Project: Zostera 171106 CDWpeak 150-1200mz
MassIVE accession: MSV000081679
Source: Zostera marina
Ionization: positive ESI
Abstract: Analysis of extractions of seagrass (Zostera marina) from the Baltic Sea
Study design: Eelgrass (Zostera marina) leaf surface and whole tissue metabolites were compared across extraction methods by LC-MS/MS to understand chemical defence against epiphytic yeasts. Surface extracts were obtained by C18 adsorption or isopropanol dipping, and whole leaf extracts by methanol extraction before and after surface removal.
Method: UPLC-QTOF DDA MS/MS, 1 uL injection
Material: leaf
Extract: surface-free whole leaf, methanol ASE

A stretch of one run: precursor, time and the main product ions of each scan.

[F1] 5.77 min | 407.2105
<peak mz="171.112" i="64"/>
<peak mz="187.112" i="58"/>
<peak mz="221.156" i="74"/>
<peak mz="240.236" i="52"/>
<peak mz="285.193" i="61"/>
<peak mz="307.857" i="90"/>
<peak mz="324.181" i="60"/>
<peak mz="351.200" i="71"/>
<peak mz="365.262" i="100"/>
<peak mz="389.257" i="85"/>

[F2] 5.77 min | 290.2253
<peak mz="208.900" i="16"/>
<peak mz="208.915" i="9"/>
<peak mz="240.231" i="8"/>
<peak mz="242.247" i="47"/>
<peak mz="249.142" i="9"/>
<peak mz="250.174" i="100"/>
<peak mz="251.038" i="10"/>
<peak mz="251.185" i="22"/>
<peak mz="251.847" i="9"/>
<peak mz="252.839" i="19"/>

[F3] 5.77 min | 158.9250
<peak mz="155.047" i="76"/>
<peak mz="157.029" i="100"/>
<peak mz="157.087" i="84"/>

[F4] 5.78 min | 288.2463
<peak mz="242.235" i="15"/>
<peak mz="242.246" i="36"/>
<peak mz="243.265" i="25"/>
<peak mz="250.174" i="100"/>
<peak mz="250.187" i="67"/>

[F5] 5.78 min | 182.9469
<peak mz="153.083" i="52"/>
<peak mz="154.987" i="57"/>
<peak mz="159.074" i="100"/>
<peak mz="165.057" i="86"/>
<peak mz="165.921" i="60"/>
<peak mz="168.950" i="57"/>
<peak mz="181.107" i="55"/>

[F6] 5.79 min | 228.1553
<peak mz="175.141" i="13"/>
<peak mz="175.149" i="40"/>
<peak mz="176.149" i="11"/>
<peak mz="186.956" i="48"/>
<peak mz="187.962" i="7"/>
<peak mz="191.125" i="100"/>
<peak mz="193.158" i="16"/>
<peak mz="193.168" i="16"/>
<peak mz="207.132" i="28"/>
<peak mz="211.172" i="19"/>

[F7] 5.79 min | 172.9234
<peak mz="156.055" i="13"/>
<peak mz="157.098" i="11"/>
<peak mz="158.002" i="100"/>
<peak mz="158.127" i="8"/>
<peak mz="159.004" i="5"/>
<peak mz="159.013" i="6"/>
<peak mz="170.986" i="7"/>

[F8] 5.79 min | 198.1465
<peak mz="155.975" i="15"/>
<peak mz="158.002" i="100"/>
<peak mz="158.961" i="74"/>
<peak mz="159.003" i="4"/>
<peak mz="159.963" i="3"/>

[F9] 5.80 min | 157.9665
<peak mz="155.103" i="95"/>
<peak mz="156.195" i="100"/>

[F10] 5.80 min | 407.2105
<peak mz="199.112" i="17"/>
<peak mz="224.052" i="100"/>
<peak mz="327.212" i="12"/>
<peak mz="366.109" i="54"/>
<peak mz="368.128" i="22"/>
<peak mz="369.121" i="30"/>
<peak mz="370.103" i="68"/>
<peak mz="370.121" i="78"/>
<peak mz="371.110" i="15"/>
<peak mz="407.204" i="18"/>

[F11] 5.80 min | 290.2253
<peak mz="208.889" i="33"/>
<peak mz="209.164" i="23"/>
<peak mz="209.930" i="50"/>
<peak mz="242.254" i="64"/>
<peak mz="249.006" i="48"/>
<peak mz="250.178" i="100"/>
<peak mz="250.198" i="24"/>
<peak mz="251.028" i="25"/>
<peak mz="251.122" i="82"/>
<peak mz="271.236" i="23"/>

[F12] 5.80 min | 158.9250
<peak mz="157.088" i="100"/>

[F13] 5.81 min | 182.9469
<peak mz="151.144" i="22"/>
<peak mz="153.963" i="22"/>
<peak mz="155.097" i="100"/>
<peak mz="162.048" i="35"/>
<peak mz="165.050" i="27"/>
<peak mz="167.011" i="35"/>

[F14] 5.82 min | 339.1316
<peak mz="240.233" i="100"/>
<peak mz="301.078" i="11"/>

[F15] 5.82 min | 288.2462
<peak mz="151.083" i="23"/>
<peak mz="153.143" i="12"/>
<peak mz="206.915" i="17"/>
<peak mz="207.138" i="16"/>
<peak mz="233.160" i="33"/>
<peak mz="242.246" i="20"/>
<peak mz="249.133" i="13"/>
<peak mz="250.186" i="27"/>
<peak mz="273.194" i="15"/>
<peak mz="288.250" i="100"/>

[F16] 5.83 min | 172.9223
<peak mz="151.979" i="5"/>
<peak mz="153.066" i="4"/>
<peak mz="154.003" i="6"/>
<peak mz="154.057" i="5"/>
<peak mz="156.922" i="6"/>
<peak mz="158.003" i="100"/>
<peak mz="158.956" i="5"/>

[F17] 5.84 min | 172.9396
<peak mz="154.004" i="4"/>
<peak mz="156.105" i="4"/>
<peak mz="157.995" i="30"/>
<peak mz="158.002" i="100"/>
<peak mz="158.096" i="10"/>

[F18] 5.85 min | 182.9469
<peak mz="151.959" i="42"/>
<peak mz="153.095" i="42"/>
<peak mz="153.163" i="100"/>
<peak mz="157.093" i="42"/>
<peak mz="165.060" i="68"/>
<peak mz="165.072" i="43"/>
<peak mz="165.093" i="68"/>
<peak mz="168.006" i="63"/>

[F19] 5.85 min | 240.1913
<peak mz="156.012" i="91"/>
<peak mz="158.022" i="26"/>
<peak mz="159.020" i="24"/>
<peak mz="183.171" i="66"/>
<peak mz="185.987" i="44"/>
<peak mz="199.998" i="100"/>
<peak mz="200.011" i="66"/>
<peak mz="201.007" i="42"/>
<peak mz="201.982" i="36"/>
<peak mz="225.187" i="39"/>

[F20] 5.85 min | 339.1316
<peak mz="240.232" i="100"/>
<peak mz="299.118" i="2"/>
<peak mz="301.065" i="9"/>
<peak mz="301.078" i="28"/>
<peak mz="301.139" i="2"/>
<peak mz="302.085" i="3"/>

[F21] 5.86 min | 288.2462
<peak mz="189.131" i="42"/>
<peak mz="197.117" i="47"/>
<peak mz="197.130" i="24"/>
<peak mz="207.137" i="100"/>
<peak mz="208.137" i="28"/>
<peak mz="208.919" i="46"/>
<peak mz="226.932" i="29"/>
<peak mz="242.250" i="60"/>
<peak mz="246.057" i="22"/>
<peak mz="249.015" i="35"/>

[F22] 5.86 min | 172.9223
<peak mz="152.012" i="5"/>
<peak mz="156.124" i="9"/>
<peak mz="158.002" i="100"/>
<peak mz="158.113" i="4"/>
<peak mz="158.963" i="4"/>
<peak mz="159.100" i="5"/>

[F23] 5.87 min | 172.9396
<peak mz="152.076" i="5"/>
<peak mz="157.996" i="32"/>
<peak mz="158.002" i="100"/>
<peak mz="158.012" i="26"/>
<peak mz="159.099" i="14"/>

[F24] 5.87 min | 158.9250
<peak mz="158.002" i="16"/>
<peak mz="158.096" i="24"/>
<peak mz="158.153" i="100"/>
<peak mz="158.961" i="2"/>
<peak mz="159.083" i="2"/>
<peak mz="159.104" i="5"/>
<peak mz="159.117" i="3"/>
<peak mz="159.156" i="7"/>

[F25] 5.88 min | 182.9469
<peak mz="151.071" i="100"/>
<peak mz="155.092" i="79"/>
<peak mz="157.987" i="72"/>
<peak mz="158.883" i="53"/>
<peak mz="162.040" i="81"/>
<peak mz="165.094" i="62"/>
<peak mz="173.072" i="85"/>
<peak mz="178.993" i="70"/>
<peak mz="179.955" i="62"/>

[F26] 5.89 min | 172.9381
<peak mz="149.989" i="4"/>
<peak mz="157.088" i="7"/>
<peak mz="158.002" i="100"/>
<peak mz="158.038" i="4"/>
<peak mz="158.140" i="4"/>
<peak mz="158.962" i="10"/>
<peak mz="159.107" i="11"/>
<peak mz="170.819" i="7"/>

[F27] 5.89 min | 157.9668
<peak mz="157.082" i="1"/>
<peak mz="157.089" i="1"/>
<peak mz="157.104" i="1"/>
<peak mz="158.002" i="20"/>
<peak mz="158.096" i="35"/>
<peak mz="158.119" i="1"/>
<peak mz="158.153" i="100"/>

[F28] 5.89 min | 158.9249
<peak mz="157.091" i="100"/>

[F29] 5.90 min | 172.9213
<peak mz="154.969" i="9"/>
<peak mz="155.087" i="6"/>
<peak mz="157.010" i="7"/>
<peak mz="157.108" i="7"/>
<peak mz="158.001" i="100"/>
<peak mz="158.099" i="11"/>
<peak mz="158.994" i="6"/>

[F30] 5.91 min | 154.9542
<peak mz="153.989" i="11"/>
<peak mz="154.075" i="29"/>
<peak mz="154.151" i="8"/>
<peak mz="154.160" i="10"/>
<peak mz="154.983" i="37"/>
<peak mz="154.992" i="100"/>
<peak mz="155.057" i="15"/>
<peak mz="155.080" i="9"/>
<peak mz="155.089" i="23"/>
<peak mz="155.114" i="34"/>
